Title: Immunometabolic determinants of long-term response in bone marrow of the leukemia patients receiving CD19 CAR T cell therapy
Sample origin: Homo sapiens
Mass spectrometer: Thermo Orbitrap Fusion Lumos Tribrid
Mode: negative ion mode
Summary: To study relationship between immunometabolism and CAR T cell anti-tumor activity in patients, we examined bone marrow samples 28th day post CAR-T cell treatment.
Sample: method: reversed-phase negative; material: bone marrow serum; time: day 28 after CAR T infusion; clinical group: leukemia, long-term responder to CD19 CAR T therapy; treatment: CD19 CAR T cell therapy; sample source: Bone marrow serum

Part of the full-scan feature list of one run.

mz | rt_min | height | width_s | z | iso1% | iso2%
575.054 | 11.92 | 3.7e5 | 7 | - | - | -
645.019 | 11.92 | 3.7e5 | 8 | - | - | -
525.037 | 11.92 | 3.6e5 | 29 | - | - | -
132.868 | 11.92 | 3.5e5 | 13 | - | - | -
212.998 | 11.92 | 3.3e5 | 52 | - | - | -
521.044 | 11.92 | 3.3e5 | 10 | - | - | -
665.043 | 11.92 | 3.2e5 | 6 | - | - | -
562.996 | 11.92 | 3.1e5 | 5 | - | - | -
537.000 | 11.92 | 3.0e5 | 7 | - | - | -
504.993 | 11.92 | 3.0e5 | 11 | - | - | -
130.929 | 11.92 | 2.8e5 | 17 | - | - | -
488.024 | 11.92 | 2.7e5 | 4 | - | - | -
102.932 | 11.92 | 2.6e5 | 9 | - | - | -
134.895 | 11.93 | 8.8e5 | 4 | - | - | -
651.027 | 11.93 | 3.7e5 | 16 | - | - | -
587.036 | 11.93 | 3.6e5 | 18 | - | - | -
591.048 | 11.93 | 3.2e5 | 14 | - | - | -
553.032 | 11.93 | 3.1e5 | 7 | - | - | -
573.038 | 11.93 | 2.8e5 | 7 | - | - | -
221.004 | 11.94 | 3.4e5 | 18 | - | - | -
423.027 | 11.94 | 3.1e5 | 43 | - | - | -
320.979 | 11.95 | 3.1e5 | 23 | - | - | -
216.989 | 11.95 | 2.8e5 | 15 | - | - | -
579.009 | 11.96 | 4.0e5 | 15 | - | - | -
451.380 | 11.96 | 3.1e5 | 4 | - | - | -
503.034 | 11.96 | 2.5e5 | 6 | - | - | -
581.045 | 11.98 | 3.0e5 | 7 | - | - | -
397.369 | 11.99 | 7.5e5 | 2 | - | - | -
286.976 | 12.00 | 3.1e5 | 12 | - | - | -
655.024 | 12.00 | 3.0e5 | 6 | - | - | -
157.051 | 12.00 | 2.9e5 | 5 | - | - | -
285.016 | 12.00 | 2.8e5 | 18 | - | - | -
354.983 | 12.01 | 7.0e5 | 133 | - | - | -
173.003 | 12.01 | 3.9e5 | 59 | - | - | -
693.037 | 12.01 | 3.7e5 | 14 | - | - | -
609.018 | 12.01 | 3.4e5 | 24 | - | - | -
307.019 | 12.01 | 3.2e5 | 22 | - | - | -
327.025 | 12.01 | 3.0e5 | 5 | - | - | -
593.025 | 12.01 | 2.8e5 | 4 | - | - | -
375.026 | 12.02 | 3.6e5 | 24 | - | - | -
159.066 | 12.02 | 2.4e5 | 6 | - | - | -
831.595 | 12.06 | 4.5e5 | 11 | - | - | -
589.013 | 12.06 | 3.8e5 | 16 | - | - | -
578.487 | 12.06 | 3.3e5 | 11 | - | - | -
545.044 | 12.06 | 3.0e5 | 8 | - | - | -
677.027 | 12.06 | 2.9e5 | 5 | - | - | -
649.032 | 12.07 | 2.7e5 | 6 | - | - | -
537.000 | 12.08 | 2.7e5 | 7 | - | - | -
296.980 | 12.09 | 2.3e5 | 4 | - | - | -
435.958 | 12.11 | 3.7e5 | 5 | - | - | -
231.932 | 12.11 | 2.4e5 | 5 | - | - | -
637.033 | 12.13 | 3.4e5 | 5 | - | - | -
311.169 | 12.13 | 2.8e5 | 9 | - | - | -
159.066 | 12.17 | 2.6e5 | 5 | - | - | -
515.034 | 12.17 | 2.5e5 | 4 | - | - | -
363.007 | 12.18 | 1.2e6 | 129 | - | - | -
211.000 | 12.18 | 4.6e5 | 61 | - | - | -
573.038 | 12.18 | 3.7e5 | 14 | - | - | -
691.043 | 12.18 | 3.5e5 | 13 | - | - | -
401.042 | 12.18 | 3.1e5 | 8 | - | - | -
503.034 | 12.18 | 3.1e5 | 7 | - | - | -
671.035 | 12.18 | 3.0e5 | 5 | - | - | -
317.023 | 12.18 | 3.0e5 | 6 | - | - | -
449.043 | 12.18 | 2.8e5 | 14 | - | - | -
157.051 | 12.18 | 2.8e5 | 5 | - | - | -
424.011 | 12.18 | 2.7e5 | 5 | - | - | -
488.024 | 12.18 | 2.6e5 | 5 | - | - | -
131.035 | 12.18 | 2.5e5 | 9 | - | - | -
176.998 | 12.19 | 1.0e6 | 112 | - | - | -
649.032 | 12.20 | 2.4e5 | 5 | - | - | -
530.990 | 12.21 | 2.7e5 | 5 | - | - | -
185.003 | 12.23 | 3.1e5 | 13 | - | - | -
277.010 | 12.23 | 2.9e5 | 9 | - | - | -
679.021 | 12.23 | 2.6e5 | 8 | - | - | -
551.468 | 12.25 | 3.4e5 | 18 | - | - | -
575.054 | 12.25 | 2.9e5 | 13 | - | - | -
375.026 | 12.25 | 2.7e5 | 4 | - | - | -
589.013 | 12.26 | 3.3e5 | 6 | - | - | -
159.066 | 12.26 | 2.4e5 | 5 | - | - | -
342.983 | 12.27 | 8.6e5 | 27 | - | - | -
298.994 | 12.27 | 8.3e5 | 78 | - | - | -
310.839 | 12.27 | 5.2e5 | 15 | - | - | -
693.037 | 12.27 | 4.6e5 | 4 | - | - | -
529.426 | 12.27 | 3.9e5 | 6 | - | - | -
312.836 | 12.27 | 3.7e5 | 13 | - | - | -
625.050 | 12.27 | 3.6e5 | 4 | - | - | -
221.004 | 12.27 | 3.1e5 | 18 | - | - | -
307.019 | 12.27 | 3.0e5 | 13 | - | - | -
545.044 | 12.27 | 2.9e5 | 5 | - | - | -
553.032 | 12.27 | 2.8e5 | 6 | - | - | -
456.018 | 12.27 | 2.8e5 | 14 | - | - | -
531.046 | 12.27 | 2.5e5 | 4 | - | - | -
549.453 | 12.28 | 1.2e6 | 30 | 1 | 40 | -
637.012 | 12.30 | 2.6e5 | 4 | - | - | -
243.006 | 12.30 | 2.6e5 | 17 | - | - | -
277.144 | 12.31 | 1.1e6 | 7 | - | - | -
555.442 | 12.31 | 9.4e5 | 18 | 1 | 43 | -
411.385 | 12.31 | 7.9e5 | 4 | - | - | -
805.579 | 12.31 | 2.9e5 | 5 | - | - | -
852.577 | 12.31 | 2.5e5 | 4 | - | - | -
438.984 | 12.32 | 2.4e5 | 3 | - | - | -
577.483 | 12.36 | 8.8e5 | 50 | - | - | -
334.977 | 12.36 | 3.3e5 | 14 | - | - | -
253.010 | 12.36 | 3.1e5 | 10 | - | - | -
591.391 | 12.37 | 7.3e5 | 7 | - | - | -
356.979 | 12.37 | 3.9e5 | 58 | - | - | -
285.016 | 12.37 | 3.1e5 | 5 | - | - | -
537.038 | 12.37 | 2.8e5 | 5 | - | - | -
493.050 | 12.37 | 2.7e5 | 8 | - | - | -
131.035 | 12.37 | 2.6e5 | 3 | - | - | -
657.020 | 12.38 | 3.2e5 | 4 | - | - | -
132.991 | 12.38 | 3.0e5 | 4 | - | - | -
158.988 | 12.38 | 2.8e5 | 4 | - | - | -
575.054 | 12.39 | 2.7e5 | 5 | - | - | -
576.472 | 12.40 | 1.1e6 | 34 | - | - | -
597.451 | 12.42 | 4.5e5 | 31 | - | - | -
573.038 | 12.42 | 2.9e5 | 8 | - | - | -
605.407 | 12.43 | 6.1e5 | 5 | - | - | -
516.018 | 12.43 | 2.9e5 | 6 | - | - | -
286.976 | 12.44 | 7.9e5 | 10 | - | - | -
509.044 | 12.44 | 3.3e5 | 21 | - | - | -
461.043 | 12.44 | 3.0e5 | 4 | - | - | -
319.019 | 12.44 | 2.7e5 | 5 | - | - | -
503.034 | 12.44 | 2.7e5 | 6 | - | - | -
611.014 | 12.44 | 2.6e5 | 9 | - | - | -
310.977 | 12.46 | 5.4e5 | 8 | - | - | -
158.987 | 12.46 | 3.3e5 | 8 | - | - | -
525.037 | 12.46 | 2.8e5 | 14 | - | - | -
657.019 | 12.50 | 3.8e5 | 6 | - | - | -
852.576 | 12.50 | 3.2e5 | 11 | - | - | -
263.012 | 12.50 | 3.1e5 | 7 | - | - | -
339.200 | 12.51 | 7.6e5 | 30 | - | - | -
421.029 | 12.52 | 3.2e5 | 36 | - | - | -
578.487 | 12.52 | 2.8e5 | 20 | - | - | -
231.932 | 12.53 | 2.8e5 | 7 | - | - | -
581.526 | 12.54 | 5.1e5 | 7 | - | - | -
370.978 | 12.54 | 4.9e5 | 25 | - | - | -
593.025 | 12.54 | 3.5e5 | 6 | - | - | -
372.974 | 12.54 | 3.5e5 | 22 | - | - | -
471.243 | 12.55 | 4.1e5 | 5 | - | - | -
443.034 | 12.56 | 3.4e5 | 8 | - | - | -
308.979 | 12.56 | 3.1e5 | 7 | - | - | -
805.579 | 12.57 | 3.7e5 | 8 | - | - | -
579.440 | 12.58 | 1.2e6 | 4 | - | - | -
391.020 | 12.58 | 3.5e5 | 33 | - | - | -
695.018 | 12.58 | 2.8e5 | 4 | - | - | -
340.985 | 12.59 | 7.9e5 | 73 | - | - | -
404.981 | 12.59 | 5.9e5 | 89 | - | - | -
367.158 | 12.59 | 5.7e5 | 8 | - | - | -
579.499 | 12.59 | 4.0e5 | 17 | - | - | -
571.041 | 12.59 | 3.9e5 | 41 | - | - | -
306.982 | 12.59 | 3.6e5 | 60 | - | - | -
515.034 | 12.59 | 2.9e5 | 6 | - | - | -
428.999 | 12.60 | 1.1e6 | 112 | - | - | -
382.995 | 12.60 | 1.0e6 | 126 | - | - | -
394.995 | 12.60 | 9.4e5 | 79 | - | - | -
561.037 | 12.60 | 9.3e5 | 72 | - | - | -
515.052 | 12.60 | 3.6e5 | 11 | - | - | -
517.031 | 12.61 | 1.1e6 | 72 | - | - | -
362.989 | 12.61 | 7.3e5 | 35 | - | - | -
410.990 | 12.61 | 7.2e5 | 40 | - | - | -
525.037 | 12.61 | 3.3e5 | 5 | - | - | -
332.979 | 12.61 | 2.9e5 | 5 | - | - | -
548.025 | 12.61 | 2.9e5 | 6 | - | - | -
637.034 | 12.62 | 5.0e5 | 22 | - | - | -
116.996 | 12.62 | 4.4e5 | 77 | - | - | -
398.989 | 12.62 | 9.5e5 | 73 | - | - | -
164.997 | 12.62 | 4.0e5 | 69 | - | - | -
538.021 | 12.62 | 3.5e5 | 3 | - | - | -
413.005 | 12.63 | 1.2e6 | 137 | - | - | -
583.040 | 12.63 | 1.2e6 | 34 | - | - | -
348.992 | 12.63 | 8.1e5 | 112 | - | - | -
593.045 | 12.63 | 6.6e5 | 29 | - | - | -
414.984 | 12.63 | 5.7e5 | 55 | - | - | -
328.986 | 12.63 | 5.2e5 | 78 | - | - | -
330.982 | 12.63 | 5.2e5 | 27 | - | - | -
226.995 | 12.64 | 1.2e6 | 80 | - | - | -
493.012 | 12.64 | 1.1e6 | 129 | - | - | -
350.989 | 12.64 | 9.1e5 | 112 | - | - | -
352.986 | 12.64 | 7.9e5 | 111 | - | - | -
360.992 | 12.64 | 7.5e5 | 111 | - | - | -
464.981 | 12.64 | 4.6e5 | 26 | - | - | -
320.979 | 12.64 | 4.4e5 | 27 | - | - | -
270.981 | 12.64 | 4.3e5 | 77 | - | - | -
429.037 | 12.64 | 3.2e5 | 3 | - | - | -
525.019 | 12.65 | 1.1e6 | 51 | - | - | -
396.992 | 12.65 | 9.2e5 | 111 | - | - | -
425.005 | 12.65 | 8.9e5 | 54 | - | - | -
400.987 | 12.65 | 7.7e5 | 46 | - | - | -
402.984 | 12.65 | 7.6e5 | 45 | - | - | -
461.006 | 12.66 | 1.2e6 | 124 | - | - | -
380.998 | 12.66 | 1.1e6 | 128 | - | - | -
611.034 | 12.66 | 1.1e6 | 28 | - | - | -
432.993 | 12.66 | 9.5e5 | 79 | - | - | -
372.991 | 12.66 | 9.2e5 | 68 | - | - | -
615.046 | 12.66 | 7.3e5 | 25 | - | - | -
394.977 | 12.66 | 5.6e5 | 22 | - | - | -
366.983 | 12.66 | 5.4e5 | 51 | - | - | -
647.051 | 12.66 | 4.8e5 | 23 | - | - | -
399.221 | 12.66 | 4.0e5 | 5 | - | - | -
566.990 | 12.66 | 3.2e5 | 5 | - | - | -
231.932 | 12.66 | 3.1e5 | 5 | - | - | -
447.009 | 12.67 | 1.1e6 | 125 | - | - | -
134.895 | 12.67 | 6.6e5 | 9 | - | - | -
190.994 | 12.67 | 5.3e5 | 91 | - | - | -
428.981 | 12.67 | 4.2e5 | 14 | - | - | -
721.032 | 12.67 | 3.3e5 | 5 | - | - | -
224.997 | 12.68 | 4.1e5 | 36 | - | - | -
597.056 | 12.68 | 4.0e5 | 10 | - | - | -
477.000 | 12.69 | 1.2e6 | 37 | - | - | -
517.012 | 12.69 | 1.2e6 | 33 | - | - | -
436.987 | 12.69 | 1.1e6 | 59 | - | - | -
384.993 | 12.69 | 1.1e6 | 126 | - | - | -
392.998 | 12.69 | 9.3e5 | 77 | - | - | -
557.025 | 12.69 | 8.7e5 | 52 | - | - | -
426.984 | 12.69 | 8.5e5 | 36 | - | - | -
599.035 | 12.69 | 7.7e5 | 31 | - | - | -
587.036 | 12.69 | 4.7e5 | 6 | - | - | -
416.981 | 12.69 | 4.7e5 | 53 | - | - | -
625.050 | 12.69 | 4.3e5 | 12 | - | - | -
389.022 | 12.69 | 4.2e5 | 14 | - | - | -
673.015 | 12.69 | 4.2e5 | 9 | - | - | -
489.037 | 12.69 | 4.1e5 | 10 | - | - | -
641.046 | 12.69 | 4.0e5 | 15 | - | - | -
258.981 | 12.69 | 3.8e5 | 6 | - | - | -
511.003 | 12.70 | 1.2e6 | 39 | - | - | -
437.005 | 12.70 | 9.5e5 | 73 | - | - | -
499.021 | 12.70 | 9.0e5 | 128 | - | - | -
404.999 | 12.70 | 8.6e5 | 111 | - | - | -
549.038 | 12.70 | 6.6e5 | 59 | - | - | -
364.985 | 12.70 | 6.5e5 | 59 | - | - | -
146.987 | 12.70 | 6.4e5 | 79 | - | - | -
563.034 | 12.70 | 5.8e5 | 33 | - | - | -
553.032 | 12.70 | 4.9e5 | 15 | - | - | -
378.983 | 12.70 | 4.8e5 | 47 | - | - | -
462.984 | 12.70 | 4.6e5 | 33 | - | - | -
476.980 | 12.70 | 3.9e5 | 4 | - | - | -
433.030 | 12.70 | 3.7e5 | 6 | - | - | -
741.040 | 12.70 | 3.6e5 | 8 | - | - | -
523.040 | 12.71 | 4.2e5 | 9 | - | - | -
627.008 | 12.71 | 3.7e5 | 5 | - | - | -
236.979 | 12.72 | 4.4e5 | 76 | - | - | -
617.477 | 12.73 | 4.9e5 | 9 | - | - | -
316.986 | 12.74 | 5.9e5 | 112 | - | - | -
555.442 | 12.74 | 4.6e5 | 7 | - | - | -
575.016 | 12.75 | 1.1e6 | 28 | - | - | -
309.174 | 12.75 | 5.4e5 | 7 | - | - | -
621.039 | 12.75 | 4.9e5 | 21 | - | - | -
276.991 | 12.76 | 9.3e5 | 135 | - | - | -
469.011 | 12.76 | 8.0e5 | 72 | - | - | -
429.037 | 12.76 | 4.0e5 | 4 | - | - | -
513.037 | 12.77 | 4.1e5 | 7 | - | - | -
266.988 | 12.77 | 3.9e5 | 5 | - | - | -
431.033 | 12.77 | 3.6e5 | 8 | - | - | -
509.024 | 12.78 | 8.0e5 | 132 | - | - | -
229.009 | 12.78 | 3.9e5 | 8 | - | - | -
212.998 | 12.78 | 3.6e5 | 5 | - | - | -
579.499 | 12.79 | 4.0e5 | 8 | - | - | -
576.993 | 12.79 | 3.6e5 | 5 | - | - | -
549.018 | 12.80 | 9.5e5 | 28 | - | - | -
377.023 | 12.80 | 4.0e5 | 14 | - | - | -
311.014 | 12.80 | 3.5e5 | 9 | - | - | -
581.025 | 12.81 | 7.1e5 | 28 | - | - | -
211.000 | 12.81 | 4.5e5 | 14 | - | - | -
411.027 | 12.81 | 3.7e5 | 7 | - | - | -
285.016 | 12.81 | 3.4e5 | 4 | - | - | -
579.440 | 12.82 | 7.6e5 | 15 | - | - | -
591.029 | 12.82 | 6.1e5 | 27 | - | - | -
442.996 | 12.83 | 8.8e5 | 39 | - | - | -
162.999 | 12.83 | 4.7e5 | 53 | - | - | -
294.983 | 12.83 | 4.6e5 | 6 | - | - | -
263.013 | 12.83 | 3.6e5 | 4 | - | - | -
545.006 | 12.84 | 1.1e6 | 28 | - | - | -
424.987 | 12.84 | 1.0e6 | 28 | - | - | -
543.028 | 12.84 | 6.2e5 | 32 | - | - | -
671.036 | 12.84 | 5.7e5 | 28 | - | - | -
581.045 | 12.84 | 5.4e5 | 24 | - | - | -
466.977 | 12.84 | 3.6e5 | 7 | - | - | -
480.993 | 12.85 | 1.0e6 | 34 | - | - | -
607.023 | 12.85 | 9.9e5 | 28 | - | - | -
560.999 | 12.85 | 9.4e5 | 28 | - | - | -
559.003 | 12.85 | 9.1e5 | 27 | - | - | -
577.012 | 12.85 | 9.1e5 | 28 | - | - | -
584.999 | 12.85 | 5.7e5 | 14 | - | - | -
703.040 | 12.85 | 4.5e5 | 10 | - | - | -
428.981 | 12.85 | 4.2e5 | 9 | - | - | -
575.035 | 12.85 | 4.1e5 | 18 | - | - | -
485.005 | 12.86 | 1.2e6 | 36 | - | - | -
633.036 | 12.86 | 1.2e6 | 24 | - | - | -
527.015 | 12.86 | 1.1e6 | 37 | - | - | -
577.032 | 12.86 | 1.1e6 | 29 | - | - | -
617.026 | 12.86 | 1.0e6 | 26 | - | - | -
475.002 | 12.86 | 1.0e6 | 29 | - | - | -
538.997 | 12.86 | 9.8e5 | 27 | - | - | -
457.012 | 12.86 | 9.4e5 | 53 | - | - | -
657.020 | 12.86 | 8.8e5 | 16 | - | - | -
326.989 | 12.86 | 8.5e5 | 236 | - | - | -
649.032 | 12.86 | 8.1e5 | 19 | - | - | -
539.016 | 12.86 | 7.9e5 | 28 | - | - | -
683.033 | 12.86 | 7.6e5 | 16 | - | - | -
551.016 | 12.86 | 7.1e5 | 25 | - | - | -
665.042 | 12.86 | 7.0e5 | 18 | - | - | -
643.004 | 12.86 | 5.9e5 | 8 | - | - | -
450.984 | 12.86 | 5.9e5 | 34 | - | - | -
472.987 | 12.86 | 5.6e5 | 29 | - | - | -
542.990 | 12.86 | 5.5e5 | 19 | - | - | -
631.042 | 12.86 | 5.1e5 | 21 | - | - | -
257.005 | 12.86 | 5.0e5 | 40 | - | - | -
564.993 | 12.86 | 4.8e5 | 10 | - | - | -
231.932 | 12.86 | 4.5e5 | 15 | - | - | -
518.990 | 12.87 | 1.2e6 | 27 | - | - | -
613.013 | 12.87 | 1.1e6 | 24 | - | - | -
535.002 | 12.87 | 1.1e6 | 24 | - | - | -
677.027 | 12.87 | 1.1e6 | 7 | - | - | -
635.016 | 12.87 | 1.1e6 | 19 | - | - | -
571.003 | 12.87 | 1.0e6 | 28 | - | - | -
514.996 | 12.87 | 9.5e5 | 28 | - | - | -
593.007 | 12.87 | 9.2e5 | 25 | - | - | -
643.041 | 12.87 | 9.2e5 | 21 | - | - | -
541.013 | 12.87 | 9.1e5 | 37 | - | - | -
526.997 | 12.87 | 8.6e5 | 24 | - | - | -
444.993 | 12.87 | 8.2e5 | 48 | - | - | -
482.990 | 12.87 | 8.1e5 | 28 | - | - | -
659.037 | 12.87 | 7.5e5 | 20 | - | - | -
579.009 | 12.87 | 7.3e5 | 14 | - | - | -
494.991 | 12.87 | 7.0e5 | 30 | - | - | -
691.043 | 12.87 | 6.3e5 | 23 | - | - | -
653.007 | 12.87 | 6.1e5 | 11 | - | - | -
695.017 | 12.87 | 6.0e5 | 18 | - | - | -
412.987 | 12.87 | 6.0e5 | 59 | - | - | -
637.034 | 12.87 | 5.9e5 | 7 | - | - | -
609.000 | 12.87 | 5.0e5 | 17 | - | - | -
390.983 | 12.87 | 4.9e5 | 36 | - | - | -
200.998 | 12.87 | 4.8e5 | 77 | - | - | -
242.987 | 12.87 | 4.6e5 | 90 | - | - | -
545.025 | 12.88 | 1.2e6 | 43 | - | - | -
512.999 | 12.88 | 1.2e6 | 28 | - | - | -
430.996 | 12.88 | 1.1e6 | 112 | - | - | -
625.013 | 12.88 | 1.0e6 | 18 | - | - | -
509.006 | 12.88 | 1.0e6 | 37 | - | - | -
529.012 | 12.88 | 1.0e6 | 36 | - | - | -
507.009 | 12.88 | 9.7e5 | 36 | - | - | -
567.028 | 12.88 | 9.6e5 | 37 | - | - | -
487.002 | 12.88 | 9.6e5 | 34 | - | - | -
511.021 | 12.88 | 9.2e5 | 40 | - | - | -
502.996 | 12.88 | 9.1e5 | 29 | - | - | -
562.996 | 12.88 | 8.7e5 | 12 | - | - | -
470.989 | 12.88 | 8.4e5 | 28 | - | - | -
218.988 | 12.88 | 8.4e5 | 55 | - | - | -
250.995 | 12.88 | 8.2e5 | 79 | - | - | -
489.018 | 12.88 | 7.9e5 | 37 | - | - | -
589.032 | 12.88 | 7.8e5 | 27 | - | - | -
595.002 | 12.88 | 7.5e5 | 13 | - | - | -
192.989 | 12.88 | 7.5e5 | 55 | - | - | -
496.987 | 12.88 | 7.2e5 | 33 | - | - | -
392.980 | 12.88 | 7.1e5 | 20 | - | - | -
621.000 | 12.88 | 6.7e5 | 15 | - | - | -
180.989 | 12.88 | 6.6e5 | 39 | - | - | -
533.025 | 12.88 | 6.4e5 | 32 | - | - | -
605.027 | 12.88 | 6.4e5 | 23 | - | - | -
609.039 | 12.88 | 5.9e5 | 27 | - | - | -
727.024 | 12.88 | 5.8e5 | 9 | - | - | -
476.980 | 12.88 | 5.8e5 | 11 | - | - | -
729.017 | 12.88 | 5.7e5 | 5 | - | - | -
162.982 | 12.88 | 5.7e5 | 36 | - | - | -
741.040 | 12.88 | 5.4e5 | 5 | - | - | -
747.036 | 12.88 | 5.0e5 | 5 | - | - | -
464.980 | 12.88 | 5.0e5 | 3 | - | - | -
641.046 | 12.88 | 4.9e5 | 5 | - | - | -
769.033 | 12.88 | 4.4e5 | 5 | - | - | -
697.046 | 12.88 | 4.2e5 | 6 | - | - | -
356.979 | 12.88 | 3.9e5 | 5 | - | - | -
532.987 | 12.88 | 3.9e5 | 7 | - | - | -
452.999 | 12.89 | 1.1e6 | 55 | - | - | -
547.003 | 12.89 | 9.0e5 | 24 | - | - | -
420.993 | 12.89 | 8.8e5 | 78 | - | - | -
711.027 | 12.89 | 8.7e5 | 18 | - | - | -
639.029 | 12.89 | 8.1e5 | 25 | - | - | -
508.987 | 12.89 | 8.0e5 | 20 | - | - | -
561.019 | 12.89 | 7.9e5 | 29 | - | - | -
492.993 | 12.89 | 7.5e5 | 29 | - | - | -
506.990 | 12.89 | 7.5e5 | 30 | - | - | -
599.016 | 12.89 | 7.2e5 | 16 | - | - | -
486.984 | 12.89 | 7.1e5 | 28 | - | - | -
422.990 | 12.89 | 7.0e5 | 37 | - | - | -
460.987 | 12.89 | 6.6e5 | 28 | - | - | -
610.997 | 12.89 | 6.3e5 | 8 | - | - | -
452.981 | 12.89 | 6.0e5 | 24 | - | - | -
588.994 | 12.89 | 5.6e5 | 10 | - | - | -
245.003 | 12.89 | 5.1e5 | 90 | - | - | -
128.997 | 12.89 | 4.4e5 | 13 | - | - | -
208.984 | 12.89 | 4.4e5 | 52 | - | - | -
293.004 | 12.89 | 3.9e5 | 10 | - | - | -
497.006 | 12.90 | 1.1e6 | 36 | - | - | -
454.996 | 12.90 | 9.5e5 | 37 | - | - | -
631.003 | 12.90 | 7.7e5 | 7 | - | - | -
501.018 | 12.90 | 7.6e5 | 47 | - | - | -
687.032 | 12.90 | 6.4e5 | 20 | - | - | -
438.983 | 12.90 | 6.2e5 | 27 | - | - | -
589.013 | 12.90 | 6.1e5 | 26 | - | - | -
